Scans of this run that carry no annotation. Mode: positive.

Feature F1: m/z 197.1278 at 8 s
{70.956:7%; 71.940:16%; 84.079:13%; 113.029:100%; 113.064:13%; 113.947:41%; 114.943:24%; 133.103:8%; 137.898:21%; 141.083:33%; 142.949:10%; 152.923:53%; 154.898:19%; 154.971:21%; 155.073:80%; 155.110:40%; 155.124:6%; 155.968:76%; 169.120:7%; 169.886:7%; 179.066:7%; 180.137:9%}

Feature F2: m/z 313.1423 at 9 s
{65.041:3%; 88.113:3%; 91.055:72%; 100.113:2%; 121.027:3%; 149.023:100%; 170.079:3%; 184.105:3%; 205.085:36%; 221.169:4%; 239.074:3%; 252.965:4%; 253.005:4%; 253.150:5%; 294.907:2%; 295.185:4%; 296.196:6%; 313.146:50%}

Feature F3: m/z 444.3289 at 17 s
{88.107:6%; 121.064:3%; 130.924:4%; 133.076:3%; 157.898:9%; 165.082:11%; 175.911:35%; 185.112:6%; 217.954:44%; 235.966:29%; 261.942:5%; 279.955:18%; 315.167:54%; 321.995:6%; 323.919:4%; 323.943:20%; 339.996:9%; 383.990:15%; 384.012:11%; 399.235:8%; 427.285:100%; 427.359:5%}

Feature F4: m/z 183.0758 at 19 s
{65.037:5%; 67.053:3%; 82.061:3%; 92.046:11%; 94.061:3%; 109.071:6%; 120.039:5%; 122.042:2%; 123.048:3%; 137.064:100%; 165.058:74%}

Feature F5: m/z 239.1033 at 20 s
{112.100:2%; 130.065:15%; 131.117:7%; 134.097:16%; 137.069:2%; 148.076:17%; 151.085:3%; 152.034:3%; 158.060:9%; 163.075:4%; 165.067:5%; 176.070:7%; 179.081:2%; 179.107:3%; 186.055:3%; 194.081:3%; 197.130:6%; 204.065:24%; 221.092:3%; 221.118:3%; 222.075:8%; 239.106:100%}

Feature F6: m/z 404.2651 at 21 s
{135.002:77%; 149.017:48%; 210.053:39%; 262.980:60%; 292.128:42%; 299.009:65%; 314.097:56%; 322.072:41%; 322.166:97%; 333.168:58%; 344.096:83%; 344.113:88%; 344.178:71%; 344.989:64%; 345.002:51%; 345.077:71%; 363.080:99%; 369.187:55%; 386.158:49%; 387.144:44%; 387.248:55%; 404.268:100%}

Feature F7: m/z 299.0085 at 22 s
{135.004:83%; 186.997:3%; 217.011:8%; 217.080:29%; 238.999:3%; 255.132:100%; 281.136:2%; 299.010:44%}

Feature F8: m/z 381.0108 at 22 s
{135.003:19%; 217.005:2%; 217.081:11%; 239.000:2%; 255.133:23%; 299.007:25%; 299.084:3%; 299.124:100%; 321.002:2%; 381.013:6%}

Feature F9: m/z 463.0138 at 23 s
{135.002:16%; 217.006:3%; 217.080:8%; 255.133:18%; 299.010:29%; 299.080:6%; 299.123:100%; 381.084:3%; 381.127:30%; 381.188:6%; 403.012:3%; 403.179:3%; 463.013:15%}

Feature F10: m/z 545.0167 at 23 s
{135.003:31%; 186.990:6%; 217.006:6%; 217.083:11%; 239.003:6%; 255.132:12%; 268.998:11%; 298.171:4%; 299.008:59%; 299.121:100%; 303.111:4%; 313.164:3%; 321.011:3%; 381.010:6%; 381.085:12%; 381.125:42%; 381.177:12%; 463.010:20%; 463.128:94%; 463.230:4%; 485.000:3%; 545.019:52%}

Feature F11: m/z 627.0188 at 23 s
{135.003:17%; 251.126:9%; 269.002:15%; 281.133:7%; 299.008:60%; 299.123:81%; 309.169:7%; 311.141:9%; 325.157:10%; 337.132:7%; 369.176:9%; 381.088:7%; 381.118:27%; 381.138:13%; 383.194:8%; 433.002:10%; 462.980:7%; 463.012:35%; 463.127:100%; 545.017:30%; 566.941:19%; 567.112:11%}

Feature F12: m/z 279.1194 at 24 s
{78.974:1%; 98.976:32%; 123.115:1%; 149.023:12%; 158.996:18%; 159.031:16%; 191.065:2%; 191.102:5%; 193.081:1%; 197.000:2%; 197.079:1%; 201.047:11%; 205.083:2%; 205.093:1%; 205.115:1%; 219.015:4%; 219.056:10%; 219.093:5%; 221.115:7%; 233.111:2%; 261.106:2%; 279.118:100%}

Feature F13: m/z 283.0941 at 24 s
{114.961:2%; 121.104:2%; 154.076:3%; 161.095:2%; 163.035:3%; 193.085:3%; 195.058:3%; 195.072:2%; 195.099:4%; 195.138:2%; 201.048:7%; 201.087:5%; 209.051:2%; 209.065:2%; 209.077:2%; 223.051:3%; 223.078:3%; 237.192:4%; 247.169:8%; 265.143:3%; 265.180:6%; 283.097:100%}

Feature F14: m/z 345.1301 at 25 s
{59.061:5%; 104.993:17%; 180.978:5%; 181.014:5%; 216.034:4%; 225.021:2%; 241.082:2%; 262.982:50%; 263.023:3%; 263.055:3%; 263.121:6%; 263.134:7%; 285.112:7%; 300.982:3%; 310.174:3%; 310.219:3%; 328.015:5%; 328.066:3%; 328.085:6%; 328.193:4%; 328.216:4%; 345.134:100%}

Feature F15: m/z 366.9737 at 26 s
{114.091:21%; 123.045:18%; 123.078:21%; 137.055:27%; 163.076:21%; 164.083:24%; 165.052:17%; 179.071:25%; 183.064:18%; 193.081:21%; 221.108:18%; 237.110:100%; 251.125:32%; 279.165:23%; 285.137:46%; 293.144:42%; 307.158:81%; 307.181:24%; 309.140:29%; 331.190:20%; 349.227:20%; 350.230:20%}

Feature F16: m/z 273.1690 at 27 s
{97.066:5%; 109.103:6%; 110.105:8%; 123.082:4%; 125.101:4%; 139.074:4%; 140.077:4%; 150.137:4%; 152.155:3%; 195.135:15%; 196.141:44%; 197.154:5%; 228.185:4%; 237.187:4%; 238.151:11%; 238.181:5%; 238.199:3%; 255.149:4%; 255.162:3%; 256.164:76%; 256.202:6%; 273.168:100%}

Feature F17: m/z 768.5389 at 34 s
{376.258:100%; 393.285:77%; 751.510:16%; 768.536:22%}

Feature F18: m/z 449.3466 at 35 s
{74.099:10%; 88.114:5%; 89.118:2%; 297.123:1%; 298.139:1%; 330.217:1%; 376.257:12%; 432.298:1%; 449.350:100%}

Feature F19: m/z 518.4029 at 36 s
{59.064:4%; 88.110:2%; 100.112:4%; 104.108:2%; 123.085:2%; 143.118:8%; 143.155:100%; 483.294:4%; 500.262:5%}

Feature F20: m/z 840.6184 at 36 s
{88.114:3%; 463.364:47%; 464.367:100%; 465.369:66%; 840.626:18%}

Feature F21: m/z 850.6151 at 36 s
{376.257:11%; 475.364:100%; 790.468:3%; 850.615:13%}

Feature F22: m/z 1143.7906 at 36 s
{376.260:78%; 393.287:100%; 751.508:31%; 768.540:79%; 1143.786:32%}

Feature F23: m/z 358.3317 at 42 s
{88.078:3%; 88.113:56%; 102.128:4%; 123.080:4%; 125.095:3%; 137.100:3%; 145.096:3%; 149.132:3%; 165.068:3%; 195.138:9%; 229.042:4%; 255.159:15%; 256.963:28%; 305.246:12%; 323.220:10%; 323.258:18%; 341.092:100%; 341.176:3%; 341.198:3%; 341.231:24%; 341.269:8%; 358.330:13%}

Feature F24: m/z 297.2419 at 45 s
{88.023:8%; 111.083:6%; 116.058:8%; 121.106:12%; 125.099:6%; 137.129:6%; 149.131:10%; 161.129:9%; 183.141:12%; 194.122:7%; 210.167:17%; 243.204:7%; 243.217:7%; 247.181:7%; 248.993:7%; 251.237:7%; 261.206:10%; 261.217:16%; 279.202:24%; 279.230:90%; 280.156:12%; 297.240:100%}

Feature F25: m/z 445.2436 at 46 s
{59.064:13%; 88.110:2%; 88.114:4%; 89.112:1%; 97.070:3%; 101.108:2%; 123.077:3%; 195.103:1%; 325.104:6%; 384.960:3%; 385.173:3%; 387.193:8%; 428.313:13%; 445.244:100%}

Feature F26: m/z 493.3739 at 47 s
{60.083:1%; 101.107:1%; 102.129:28%; 374.247:1%; 392.258:2%; 393.257:1%; 394.261:2%; 433.177:1%; 476.301:1%; 491.814:1%; 493.373:100%}

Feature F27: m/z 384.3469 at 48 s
{59.060:3%; 88.078:7%; 88.114:70%; 100.116:7%; 102.129:8%; 119.085:5%; 145.099:4%; 195.132:5%; 211.129:3%; 265.078:4%; 283.137:5%; 288.925:11%; 288.940:5%; 321.281:5%; 331.263:10%; 349.212:3%; 349.269:15%; 349.296:3%; 367.198:6%; 367.243:26%; 367.280:12%; 384.344:100%}

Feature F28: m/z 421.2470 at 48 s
{57.073:20%; 198.957:19%; 209.127:8%; 234.122:11%; 256.964:20%; 257.001:45%; 275.004:12%; 291.194:47%; 291.204:15%; 293.192:15%; 294.162:12%; 300.983:18%; 301.170:23%; 319.173:65%; 337.186:20%; 338.969:24%; 375.244:38%; 376.254:100%; 376.300:7%; 386.260:7%; 404.238:11%; 404.271:7%}

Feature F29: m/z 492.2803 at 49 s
{71.047:2%; 88.115:4%; 99.055:3%; 101.112:4%; 102.128:2%; 131.076:3%; 143.151:2%; 251.049:3%; 307.105:2%; 309.202:11%; 362.214:4%; 363.174:6%; 373.247:2%; 375.241:4%; 392.253:5%; 393.257:10%; 405.252:5%; 474.307:3%; 475.238:2%; 475.287:10%; 475.307:4%; 492.284:100%}

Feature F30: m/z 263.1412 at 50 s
{55.962:7%; 81.069:5%; 82.997:58%; 101.010:72%; 101.949:9%; 104.995:27%; 132.136:7%; 142.972:15%; 143.017:47%; 143.055:71%; 162.040:12%; 179.066:8%; 180.972:12%; 203.045:4%; 203.084:43%; 203.114:100%; 205.101:37%; 206.112:9%; 220.135:14%; 233.111:47%; 248.119:24%}

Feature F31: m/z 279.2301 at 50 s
{54.994:3%; 88.112:3%; 98.976:100%; 149.024:29%; 158.996:57%; 159.033:53%; 173.052:4%; 201.046:34%; 219.018:10%; 219.054:18%; 219.090:13%; 264.117:3%; 279.232:11%}

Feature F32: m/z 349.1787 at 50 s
{105.035:18%; 119.085:24%; 125.063:9%; 143.088:8%; 153.058:7%; 155.084:4%; 200.078:5%; 202.079:6%; 203.091:9%; 213.094:17%; 218.111:8%; 229.127:5%; 231.099:16%; 249.117:7%; 249.135:12%; 275.182:15%; 276.195:8%; 277.121:50%; 291.138:15%; 291.170:5%; 321.193:7%; 349.179:100%}

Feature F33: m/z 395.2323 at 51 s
{59.063:31%; 88.115:4%; 102.127:2%; 119.085:2%; 249.155:1%; 255.984:9%; 274.941:4%; 275.176:2%; 293.200:3%; 304.191:1%; 312.134:2%; 313.984:11%; 332.186:3%; 335.186:9%; 336.188:3%; 377.225:8%; 378.171:10%; 378.213:1%; 378.266:20%; 378.294:5%; 395.237:100%}

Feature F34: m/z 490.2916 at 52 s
{83.086:26%; 88.110:45%; 89.113:9%; 97.067:43%; 100.114:53%; 123.080:16%; 125.092:22%; 191.179:13%; 430.188:100%; 430.209:20%; 455.335:62%; 472.324:84%; 473.276:42%; 473.340:42%; 473.359:42%}

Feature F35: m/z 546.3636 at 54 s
{88.113:29%; 89.058:2%; 161.125:2%; 229.082:9%; 459.314:8%; 497.336:17%; 502.138:9%; 529.357:4%; 546.366:100%}

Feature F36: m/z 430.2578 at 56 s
{88.112:79%; 99.078:2%; 100.111:3%; 102.127:3%; 102.134:2%; 233.156:4%; 333.297:2%; 369.975:3%; 395.237:4%; 395.310:4%; 413.206:3%; 430.259:100%}

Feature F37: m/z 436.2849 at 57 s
{75.046:4%; 84.082:6%; 88.071:3%; 88.114:78%; 99.046:8%; 100.113:29%; 102.131:3%; 113.065:2%; 119.085:7%; 149.026:27%; 256.965:5%; 274.935:3%; 302.185:5%; 353.223:6%; 376.260:19%; 391.295:16%; 419.240:13%; 419.296:6%; 419.316:6%; 436.289:100%}

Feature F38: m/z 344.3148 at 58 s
{98.985:18%; 105.034:6%; 109.103:4%; 133.077:5%; 153.072:4%; 163.076:11%; 164.079:18%; 169.088:8%; 174.991:16%; 197.084:7%; 215.040:6%; 233.037:4%; 251.000:23%; 253.141:7%; 271.152:20%; 291.269:6%; 309.281:10%; 327.008:47%; 327.079:100%; 327.208:17%; 327.279:5%; 344.310:15%}

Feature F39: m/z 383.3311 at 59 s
{59.065:4%; 88.115:3%; 88.120:3%; 123.129:2%; 135.120:3%; 137.056:3%; 157.122:3%; 174.931:6%; 195.145:3%; 197.135:2%; 218.947:2%; 256.965:4%; 322.993:22%; 323.210:3%; 325.286:5%; 331.256:4%; 340.988:4%; 342.154:4%; 348.287:6%; 365.313:8%; 366.170:4%; 383.332:100%}

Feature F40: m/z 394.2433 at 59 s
{73.057:3%; 88.111:8%; 102.129:19%; 119.087:9%; 123.081:3%; 238.971:6%; 252.980:8%; 254.982:13%; 276.097:4%; 299.011:22%; 302.194:8%; 303.182:16%; 310.212:3%; 310.968:9%; 311.165:7%; 312.987:83%; 321.171:3%; 335.211:8%; 376.248:5%; 377.181:9%; 377.262:100%; 394.244:44%}

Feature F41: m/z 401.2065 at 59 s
{59.062:43%; 59.082:3%; 88.112:24%; 89.120:4%; 123.119:3%; 213.144:6%; 272.154:6%; 296.959:4%; 341.082:5%; 341.206:2%; 341.235:9%; 383.202:2%; 383.258:2%; 384.290:5%; 384.315:10%; 401.207:100%}

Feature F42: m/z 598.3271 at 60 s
{88.079:2%; 88.114:17%; 184.073:1%; 392.341:1%; 477.146:1%; 477.173:19%; 477.190:4%; 511.219:19%; 538.228:6%; 598.328:100%}

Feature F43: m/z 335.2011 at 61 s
{59.062:20%; 91.057:27%; 119.087:64%; 145.099:14%; 149.024:18%; 256.889:13%; 256.965:50%; 317.154:14%; 317.188:33%; 335.203:100%}

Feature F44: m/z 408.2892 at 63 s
{88.113:100%; 149.021:11%; 155.106:4%; 216.090:3%; 254.974:2%; 270.982:4%; 309.195:6%; 312.972:2%; 326.965:22%; 391.297:3%}

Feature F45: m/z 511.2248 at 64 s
{91.059:4%; 119.084:4%; 129.069:1%; 215.050:7%; 275.067:2%; 315.107:4%; 393.145:28%; 393.167:4%; 433.179:11%; 450.929:3%; 494.210:5%; 511.226:100%}

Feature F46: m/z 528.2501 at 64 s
{119.086:5%; 275.911:2%; 387.286:7%; 393.145:19%; 433.170:5%; 469.246:3%; 509.603:2%; 511.222:100%}

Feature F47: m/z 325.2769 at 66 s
{59.065:9%; 88.116:18%; 121.099:30%; 149.021:7%; 196.152:8%; 208.163:22%; 210.104:9%; 238.148:14%; 264.967:20%; 265.123:24%; 265.164:5%; 265.231:10%; 307.262:51%; 325.277:100%}

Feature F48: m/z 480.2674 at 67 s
{88.115:59%; 97.079:3%; 100.113:3%; 119.084:2%; 184.076:10%; 281.050:9%; 309.201:2%; 339.274:2%; 372.980:8%; 397.204:4%; 463.128:7%; 463.304:7%; 463.336:9%; 478.747:9%; 480.268:100%}

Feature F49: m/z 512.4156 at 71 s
{89.059:4%; 100.114:3%; 104.105:15%; 124.997:3%; 133.086:7%; 166.058:3%; 177.114:5%; 184.073:47%; 221.142:3%; 239.152:3%; 258.109:7%; 261.194:3%; 283.185:5%; 327.202:38%; 417.174:3%; 494.316:16%; 495.210:12%; 495.237:10%; 495.318:7%; 495.383:16%; 510.711:3%; 512.412:100%}

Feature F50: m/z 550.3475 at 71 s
{104.109:3%; 161.017:1%; 163.017:1%; 184.068:1%; 203.186:1%; 361.280:4%; 367.292:6%; 476.309:2%; 489.214:5%; 490.280:2%; 490.297:2%; 491.274:20%; 491.301:2%; 506.248:7%; 507.234:5%; 507.260:3%; 542.318:2%; 550.343:100%}

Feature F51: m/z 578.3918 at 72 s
{184.073:28%; 502.334:5%; 520.340:100%; 578.391:15%}

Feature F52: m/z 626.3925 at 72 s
{184.073:15%; 550.328:6%; 568.338:100%; 626.390:12%}

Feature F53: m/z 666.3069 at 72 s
{104.104:3%; 184.067:1%; 236.986:2%; 294.054:1%; 367.188:12%; 367.209:2%; 423.215:2%; 503.170:2%; 503.194:3%; 530.217:2%; 547.225:2%; 550.238:1%; 550.262:12%; 606.260:4%; 606.287:33%; 649.218:1%; 666.307:100%}

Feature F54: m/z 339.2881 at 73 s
{97.104:9%; 98.977:31%; 100.111:4%; 102.135:6%; 112.122:4%; 123.119:6%; 125.098:6%; 127.085:2%; 127.112:6%; 158.999:43%; 159.033:24%; 219.018:17%; 219.057:38%; 219.081:8%; 239.086:9%; 256.966:15%; 279.174:19%; 285.265:3%; 297.120:13%; 304.232:7%; 321.276:32%; 339.286:100%}

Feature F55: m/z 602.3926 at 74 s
{104.107:2%; 184.072:17%; 526.327:6%; 544.339:100%; 602.390:14%}

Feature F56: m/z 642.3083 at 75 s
{104.109:2%; 162.948:1%; 296.064:1%; 343.196:9%; 399.230:1%; 479.188:5%; 523.194:2%; 526.263:12%; 526.309:1%; 530.737:1%; 542.312:4%; 555.334:1%; 569.346:1%; 582.282:30%; 640.301:1%; 642.304:100%}

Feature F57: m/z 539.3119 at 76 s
{86.099:1%; 104.107:9%; 162.946:1%; 184.073:2%; 192.961:1%; 240.099:3%; 242.912:1%; 319.196:7%; 337.275:3%; 338.277:1%; 399.151:1%; 443.179:2%; 443.258:1%; 455.187:11%; 456.182:1%; 499.216:2%; 502.253:3%; 502.327:13%; 509.778:5%; 510.280:1%; 537.572:1%; 539.312:100%}

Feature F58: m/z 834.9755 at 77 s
{104.107:8%; 105.108:1%; 184.071:3%; 198.085:1%; 240.112:2%; 483.253:2%; 520.339:4%; 522.345:1%; 542.290:1%; 542.315:15%; 542.346:1%; 543.316:7%; 544.335:1%; 551.309:1%; 551.328:1%; 566.324:3%; 575.309:4%; 591.330:1%; 803.479:3%; 832.825:2%; 834.978:100%}

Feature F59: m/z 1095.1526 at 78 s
{104.107:2%; 483.235:1%; 483.260:1%; 520.335:1%; 542.320:7%; 543.319:3%; 544.337:1%; 568.344:3%; 569.330:1%; 569.349:2%; 570.247:1%; 570.346:1%; 582.350:1%; 811.468:1%; 834.971:2%; 835.484:1%; 1061.634:2%; 1091.653:1%; 1095.144:100%}

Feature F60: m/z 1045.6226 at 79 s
{184.074:3%; 502.329:3%; 520.339:100%; 526.348:9%; 544.337:19%; 568.342:5%}

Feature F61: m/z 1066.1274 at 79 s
{184.074:2%; 483.244:1%; 502.321:2%; 520.338:11%; 521.339:6%; 522.343:2%; 542.305:3%; 542.325:6%; 543.330:3%; 544.330:2%; 544.351:2%; 545.333:3%; 546.353:3%; 547.332:2%; 566.320:2%; 568.342:1%; 1040.687:3%; 1045.701:2%; 1046.688:4%; 1061.664:1%; 1063.650:1%; 1066.125:100%}

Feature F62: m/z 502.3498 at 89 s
{89.061:1%; 104.107:1%; 121.065:1%; 131.008:1%; 133.086:2%; 161.020:1%; 165.091:2%; 177.113:1%; 209.117:1%; 247.208:1%; 271.154:1%; 291.233:3%; 313.272:7%; 319.284:2%; 359.208:7%; 361.276:4%; 399.247:2%; 443.275:24%; 443.318:1%; 484.284:2%; 485.351:19%; 502.355:100%}

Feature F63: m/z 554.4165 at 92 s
{104.108:3%; 184.074:17%; 478.330:8%; 496.340:100%}

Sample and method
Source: Mus musculus
Study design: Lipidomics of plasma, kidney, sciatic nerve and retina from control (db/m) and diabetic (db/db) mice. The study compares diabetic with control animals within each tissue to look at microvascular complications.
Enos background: +/+
Genotype: db/db
Health: diabetic
Material: plasma
Project: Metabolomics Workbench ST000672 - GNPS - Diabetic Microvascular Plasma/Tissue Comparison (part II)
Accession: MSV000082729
